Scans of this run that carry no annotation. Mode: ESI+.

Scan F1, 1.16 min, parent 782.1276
144.0808 : 1000
161.1066 : 208
622.0276 : 205
145.0845 : 139
623.0326 : 42
162.1088 : 22

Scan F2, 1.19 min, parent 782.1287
144.0806 : 1000
622.0287 : 231
161.1069 : 191
145.0842 : 124
623.0319 : 44

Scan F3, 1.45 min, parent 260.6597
136.0758 : 1000
91.0554 : 401
119.0481 : 332
130.0848 : 206
70.0664 : 204
84.0815 : 200
147.1127 : 198
183.1490 : 126
147.0406 : 101
137.0798 : 89

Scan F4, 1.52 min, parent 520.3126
169.0969 : 1000
141.1029 : 609
284.1605 : 357
240.1343 : 316
187.1074 : 286
520.3118 : 215
222.1234 : 198
116.0699 : 183
337.1862 : 171
357.2520 : 167

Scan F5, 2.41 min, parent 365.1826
124.0866 : 1000
136.0750 : 994
227.1142 : 577
119.0491 : 333
235.1170 : 232
263.1123 : 150
264.1006 : 147
91.0549 : 141
281.1236 : 138
356.1560 : 132

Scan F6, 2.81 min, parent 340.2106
129.1020 : 1000
141.1021 : 518
200.1393 : 281
297.1908 : 234
70.0670 : 214
169.0974 : 195
116.0709 : 184
186.1228 : 93
84.0830 : 92
327.2039 : 78

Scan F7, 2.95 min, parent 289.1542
121.0650 : 1000
289.1523 : 547
151.0871 : 406
169.0978 : 243
109.0738 : 214
271.1403 : 188
229.1313 : 147
129.1070 : 108
103.0549 : 102
122.0692 : 80

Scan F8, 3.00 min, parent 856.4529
856.4528 : 1000
741.4247 : 231
742.4302 : 96
175.1188 : 81
326.1720 : 41
213.0857 : 20
743.4371 : 20
839.4279 : 19
439.2558 : 18
401.1754 : 16

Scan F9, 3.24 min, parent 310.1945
129.1019 : 1000
84.0822 : 445
86.0973 : 319
169.1338 : 298
70.0670 : 177
136.0757 : 124
130.1066 : 83
293.1488 : 75
147.1116 : 62
228.1694 : 45

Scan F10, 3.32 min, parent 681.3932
235.1183 : 1000
681.3942 : 579
663.3821 : 301
312.1922 : 188
274.1293 : 167
664.3859 : 159
236.1219 : 149
294.1807 : 135
544.3343 : 130
199.1081 : 114

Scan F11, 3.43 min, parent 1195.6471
1195.6472 : 1000
620.3414 : 106
337.1863 : 94
744.4045 : 85
788.4274 : 84
505.2744 : 75
576.3159 : 69
452.2509 : 65
912.4934 : 55
408.2234 : 51

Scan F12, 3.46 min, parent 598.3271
169.0967 : 1000
337.1871 : 892
141.1018 : 561
116.0711 : 415
284.1609 : 391
576.3122 : 351
408.2247 : 319
240.1335 : 296
505.2770 : 285
266.1490 : 276

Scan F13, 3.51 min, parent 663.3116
628.3401 : 1000
629.3433 : 326
175.1196 : 257
386.1688 : 185
202.0827 : 168
145.0600 : 128
155.0803 : 121
285.1198 : 118
185.0922 : 110
368.1572 : 105

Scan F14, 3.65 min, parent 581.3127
215.1399 : 1000
563.2867 : 552
308.1582 : 272
326.1722 : 262
379.2003 : 238
197.1288 : 231
145.0976 : 223
173.0903 : 196
268.1294 : 185
243.1354 : 172

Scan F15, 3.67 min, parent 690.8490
185.1647 : 1000
263.1382 : 578
554.2739 : 429
292.1402 : 353
264.1440 : 344
110.0715 : 325
213.1590 : 308
341.2177 : 281
86.0979 : 253
101.0722 : 234

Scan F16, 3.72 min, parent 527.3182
183.1496 : 1000
342.2391 : 661
211.1430 : 593
186.0874 : 492
159.1125 : 264
70.0668 : 233
283.1384 : 226
245.1883 : 218
169.0621 : 181
187.1056 : 181

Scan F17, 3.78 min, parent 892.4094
229.0934 : 1000
328.1617 : 759
628.3414 : 461
791.4057 : 160
892.4061 : 159
175.1188 : 148
300.1649 : 146
329.1651 : 144
361.1824 : 138
184.0726 : 131

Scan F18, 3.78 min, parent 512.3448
211.1438 : 1000
183.1496 : 961
399.2610 : 286
310.2122 : 194
324.2275 : 171
86.0971 : 129
185.1651 : 122
512.3456 : 118
189.1212 : 117
212.1472 : 116

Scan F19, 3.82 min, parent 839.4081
628.3403 : 1000
187.1074 : 880
215.1024 : 733
629.3454 : 484
791.4048 : 416
346.1441 : 277
361.1843 : 269
792.4125 : 221
175.1194 : 193
104.0532 : 168

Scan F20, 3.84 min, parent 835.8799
628.3406 : 1000
215.1027 : 882
187.1080 : 690
629.3444 : 361
791.4041 : 315
104.0534 : 302
361.1820 : 271
346.1458 : 242
175.1183 : 232
792.4124 : 229

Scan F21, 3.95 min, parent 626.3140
623.0322 : 1000
624.0348 : 268
541.0096 : 127
229.1184 : 114
86.0977 : 103
136.0746 : 79
559.0196 : 73
622.0289 : 73
182.0803 : 73
201.1222 : 70

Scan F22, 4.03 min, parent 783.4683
300.1915 : 1000
129.1023 : 645
183.1485 : 584
211.1425 : 373
692.3990 : 342
520.2807 : 302
355.2683 : 185
199.1780 : 154
783.4683 : 152
423.2219 : 140

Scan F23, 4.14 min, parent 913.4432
445.1937 : 1000
544.2600 : 742
187.1450 : 582
516.2657 : 395
913.4495 : 394
554.2726 : 392
215.1380 : 390
263.1384 : 254
330.1654 : 239
344.1469 : 237

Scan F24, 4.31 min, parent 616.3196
540.0051 : 1000
201.1229 : 933
477.9902 : 485
120.0799 : 303
475.9920 : 288
558.0151 : 286
183.1503 : 281
211.1428 : 271
86.0976 : 246
413.9767 : 231

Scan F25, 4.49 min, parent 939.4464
159.0905 : 1000
939.4476 : 549
758.3710 : 547
215.1384 : 512
645.2913 : 500
627.2787 : 477
403.1610 : 395
302.1153 : 349
740.3571 : 320
544.2415 : 309

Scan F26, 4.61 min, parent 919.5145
463.2533 : 1000
344.1821 : 279
326.1728 : 249
197.1294 : 189
169.1353 : 174
464.2612 : 172
919.5118 : 164
439.2556 : 145
267.1334 : 135
457.2619 : 134

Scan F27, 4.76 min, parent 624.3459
622.0294 : 1000
540.0065 : 121
477.9887 : 53
558.0162 : 41
475.9926 : 30
393.9711 : 27
455.9908 : 22

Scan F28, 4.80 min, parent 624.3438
622.0294 : 1000
540.0059 : 101
477.9895 : 43
558.0175 : 39
475.9927 : 25
455.9876 : 21

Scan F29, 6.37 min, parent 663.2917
337.2737 : 1000
155.0107 : 264
338.2767 : 240
229.0465 : 66
234.9735 : 56
98.9852 : 50
473.2627 : 39
290.9995 : 36
339.2789 : 35
211.0354 : 32

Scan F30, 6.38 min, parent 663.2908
337.2725 : 1000
155.0109 : 333
338.2798 : 257
234.9734 : 91
98.9848 : 45
247.0528 : 44
173.0230 : 42
229.0466 : 33
163.1475 : 27
309.0123 : 27

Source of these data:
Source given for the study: food metagenome
Instrument: maXis
Method: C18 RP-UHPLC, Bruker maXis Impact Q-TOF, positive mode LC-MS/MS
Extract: ethanol
Material: food and beverage
Dataset: Global Foodomics dataset 3500
Tags: food
